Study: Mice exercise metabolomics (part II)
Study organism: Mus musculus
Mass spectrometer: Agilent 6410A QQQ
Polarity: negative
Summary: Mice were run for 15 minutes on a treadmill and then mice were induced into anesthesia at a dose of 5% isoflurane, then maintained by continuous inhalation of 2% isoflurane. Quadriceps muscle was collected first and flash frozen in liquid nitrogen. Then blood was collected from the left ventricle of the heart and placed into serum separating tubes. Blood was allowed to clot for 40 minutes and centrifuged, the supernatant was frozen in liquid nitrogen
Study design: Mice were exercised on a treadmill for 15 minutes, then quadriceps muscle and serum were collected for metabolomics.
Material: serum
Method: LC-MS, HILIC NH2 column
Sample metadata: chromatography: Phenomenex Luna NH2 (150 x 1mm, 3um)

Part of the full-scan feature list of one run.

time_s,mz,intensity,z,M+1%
1259,136.940,2.7e3,-,-
1261,172.961,1.8e4,-,-
1262,232.928,2.4e4,-,-
1262,234.927,3.6e3,-,-
1263,364.893,3.6e3,-,-
1267,247.048,4.5e3,-,-
1274,406.547,2.8e3,2,34
1277,232.929,2.5e4,-,-
1277,247.045,4.6e3,-,-
1278,258.926,7.4e3,-,-
1278,233.928,4.2e3,-,-
1280,288.913,6.6e3,-,-
1282,286.916,1.5e4,-,-
1282,210.936,8.6e3,-,-
1282,312.912,5.1e3,-,-
1282,255.238,3.7e3,-,-
1284,312.914,3.9e3,-,-
1287,208.939,1.8e4,-,-
1288,172.962,2.0e4,-,-
1289,258.926,7.9e3,-,-
1291,175.047,1.2e4,-,-
1294,154.954,1.1e4,-,-
1294,247.048,4.5e3,1,16
1297,207.074,6.9e3,1,16
1298,330.923,3.0e3,-,-
1300,506.992,1.2e4,1,27
1300,527.973,9.0e3,1,16
1300,426.025,7.9e3,1,15
1301,505.993,8.7e4,1,13
1302,175.051,1.1e4,-,-
1302,396.869,4.2e3,-,-
1302,474.848,3.1e3,-,-
1302,234.930,2.8e3,-,-
1305,255.235,3.7e3,-,-
1306,136.944,3.2e3,-,-
1309,208.937,1.6e4,-,-
1309,247.044,4.6e3,-,-
1310,136.940,3.3e3,-,-
1316,255.238,3.1e3,-,-
1317,258.924,7.4e3,-,-
1317,234.925,3.8e3,-,-
1318,208.937,1.7e4,-,-
1318,175.046,1.2e4,-,-
1319,287.915,2.8e3,-,-
1319,364.891,2.7e3,-,-
1321,312.910,5.3e3,-,-
1322,232.928,2.3e4,-,-
1323,336.902,7.1e3,-,-
1324,154.950,1.1e4,-,-
1324,257.928,2.7e3,-,-
1328,330.922,3.3e3,-,-
1330,207.072,7.4e3,-,-
1331,154.952,1.2e4,-,-
1332,173.961,2.7e3,-,-
1337,292.895,3.5e3,-,-
1339,232.934,2.3e4,-,-
1339,210.941,7.5e3,-,-
1339,312.917,5.3e3,-,-
1340,172.967,2.2e4,-,-
1340,286.921,1.3e4,-,-
1340,207.077,7.0e3,1,16
1340,288.919,6.0e3,-,-
1341,336.907,7.3e3,-,-
1346,154.957,1.2e4,-,-
1346,292.901,3.0e3,-,-
1350,521.987,5.7e4,1,14
1350,173.961,2.9e3,-,-
1351,543.967,6.2e3,1,17
1351,442.021,6.0e3,1,19
1352,474.847,2.6e3,1,49
1357,247.045,4.1e3,-,-
1357,136.940,3.7e3,-,-
1358,175.048,1.3e4,-,-
1359,255.236,3.7e3,-,-
1361,232.929,2.1e4,-,-
1362,364.892,2.7e3,-,-
1364,172.962,2.4e4,-,-
1364,154.951,1.3e4,-,-
1364,207.073,7.4e3,1,18
1370,232.930,2.3e4,-,-
1373,258.925,9.1e3,-,-
1374,207.074,7.8e3,1,16
1374,255.238,3.6e3,-,-
1375,247.046,4.4e3,-,-
1376,234.928,3.2e3,1,19
1379,154.953,1.4e4,-,-
1382,207.075,7.4e3,-,-
1385,233.929,4.3e3,-,-
1388,136.941,4.1e3,-,-
1394,232.927,2.3e4,-,-
1395,234.925,3.4e3,1,15
1398,233.927,4.2e3,-,-
1409,312.911,5.8e3,-,-
1410,292.894,3.7e3,-,-
1413,258.924,9.7e3,-,-
1413,210.934,7.3e3,-,-
1416,154.950,1.5e4,-,-
1419,136.939,4.3e3,-,-
1424,173.961,3.6e3,-,-
1428,136.944,3.9e3,-,-
1432,330.922,3.9e3,-,-
1432,255.240,3.1e3,-,-
1433,286.915,1.3e4,-,-
1433,396.868,4.3e3,-,-
1435,336.902,8.8e3,-,-
1436,136.940,4.1e3,1,11
1437,210.936,7.3e3,-,-
1437,234.926,3.3e3,-,-
1437,314.910,2.8e3,-,-
1438,233.929,3.7e3,-,-
1439,312.913,5.5e3,-,-
1439,255.236,3.5e3,-,-
1441,288.913,6.4e3,-,-
1442,172.961,2.8e4,-,-
1443,175.046,1.5e4,1,14
1448,208.937,1.6e4,-,-
1448,247.045,5.4e3,-,-
1448,174.959,2.9e3,-,-
1449,174.964,2.8e3,-,-
1450,364.893,2.9e3,-,-
1452,330.926,3.8e3,-,-
1455,288.918,5.8e3,-,-
1459,364.896,2.7e3,-,-
1462,207.075,9.1e3,-,-
1463,232.931,2.3e4,-,-
1465,396.875,4.1e3,-,-
1465,234.927,3.0e3,-,-
1466,233.933,3.8e3,-,-
1467,286.916,1.2e4,-,-
1467,312.911,6.1e3,-,-
1468,257.927,2.7e3,-,-
1471,136.944,4.5e3,-,-
1471,292.896,3.4e3,-,-
1474,336.904,8.9e3,-,-
1475,258.925,9.5e3,-,-
1477,247.046,4.8e3,-,-
1477,173.962,3.2e3,-,-
1479,232.929,2.2e4,-,-
1479,136.940,4.2e3,-,-
1479,330.924,3.8e3,-,-
1480,255.239,3.5e3,-,-
1480,174.961,2.8e3,-,-
1481,210.937,7.2e3,-,-
1481,257.930,3.0e3,-,-
1487,247.049,5.1e3,-,-
1488,232.932,2.2e4,-,-
1488,364.896,2.7e3,-,-
1489,233.928,4.0e3,-,-
1490,314.910,2.7e3,1,22
1491,286.921,1.2e4,-,-
1491,207.079,8.4e3,-,-
1491,136.944,4.0e3,-,-
1493,312.916,5.6e3,-,-
1495,119.035,3.4e3,-,-
1496,286.916,1.2e4,-,-
1498,172.963,2.9e4,-,-
1498,233.931,3.7e3,-,-
1500,175.047,1.5e4,1,12
1501,288.915,6.0e3,-,-
1502,396.870,3.9e3,-,-
1503,234.930,3.2e3,-,-
1505,154.951,1.5e4,1,12
1506,175.050,1.4e4,-,-
1506,136.942,4.1e3,-,-
1509,208.940,1.6e4,-,-
1510,258.925,9.5e3,-,-
1510,312.910,5.5e3,-,-
1510,364.894,2.7e3,-,-
1511,286.918,1.2e4,-,-
1511,207.073,8.9e3,-,-
1513,172.961,2.8e4,-,-
1513,232.928,2.2e4,-,-
1513,208.937,1.6e4,-,-
1513,210.935,7.4e3,-,-
1514,173.961,3.5e3,-,-
1514,233.927,3.3e3,-,-
1515,257.927,2.7e3,-,-
1517,154.954,1.5e4,-,-
1518,207.077,8.6e3,-,-
1518,233.931,3.6e3,-,-
1519,396.868,3.6e3,-,-
1521,210.940,7.3e3,-,-
1521,396.870,3.8e3,1,39
1522,336.904,8.4e3,-,-
1523,174.961,3.2e3,-,-
1524,286.919,1.2e4,-,-
1525,312.915,5.6e3,-,-
1525,173.965,3.3e3,-,-
1531,292.894,3.4e3,-,-
1533,336.902,8.3e3,-,-
1534,175.046,1.5e4,-,-
1535,233.927,4.0e3,-,-
1537,172.963,2.9e4,-,-
1538,314.910,3.0e3,-,-
1540,173.963,3.0e3,-,-
1543,175.048,1.6e4,1,13
1543,286.915,1.2e4,-,-
1548,258.926,9.6e3,-,-
1549,312.912,5.6e3,-,-
1549,249.042,2.6e3,-,-
